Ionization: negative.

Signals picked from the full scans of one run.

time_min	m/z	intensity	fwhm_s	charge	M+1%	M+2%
3.96	681.243	1.9e2	3	-	-	-
3.96	711.078	4.2e1	7	-	-	-
3.96	611.150	4.0e1	3	-	-	-
3.98	627.163	2.3e1	4	-	-	-
4.00	193.050	2.4e1	6	-	-	-
4.01	250.942	2.8e1	21	-	-	-
4.03	146.899	2.7e1	15	-	-	-
4.06	248.941	2.2e1	20	-	-	-
4.06	246.940	2.1e1	9	-	-	-
4.08	1273.348	5.7e1	4	-	-	-
4.10	551.180	9.0e1	8	-	-	-
4.11	1398.261	5.9e1	7	-	-	-
4.11	1401.276	2.1e1	6	-	-	-
4.13	1341.343	1.6e3	4	1	65	29
4.13	825.248	8.0e2	5	-	-	-
4.13	648.165	6.0e2	4	2	69	-
4.13	1359.345	3.5e2	9	-	-	-
4.13	1360.365	2.5e2	4	1	41	-
4.13	130.086	2.0e2	5	-	-	-
4.13	1297.349	9.9e1	3	-	-	-
4.13	1399.265	8.9e1	5	-	-	-
4.13	657.673	8.1e1	4	-	-	-
4.13	1395.249	7.9e1	4	-	-	-
4.13	676.124	7.5e1	8	-	-	-
4.13	677.125	6.6e1	5	1	49	-
4.13	1340.327	5.5e1	3	-	-	-
4.13	576.143	4.0e1	4	-	-	-
4.13	1315.343	3.8e1	5	-	-	-
4.13	1389.337	3.2e1	5	-	-	-
4.13	1466.210	3.1e1	4	1	109	-
4.13	546.135	2.8e1	6	-	-	-
4.13	116.927	1.9e1	26	-	-	-
4.17	1373.325	4.5e1	8	-	-	-
4.18	250.943	1.9e1	11	-	-	-
4.22	389.123	8.3e1	7	-	-	-
4.22	160.893	5.6e1	63	-	-	-
4.22	144.896	2.1e1	14	-	-	-
4.23	698.084	3.6e1	3	-	-	-
4.23	146.901	2.4e1	16	-	-	-
4.25	593.151	2.8e3	4	-	-	-
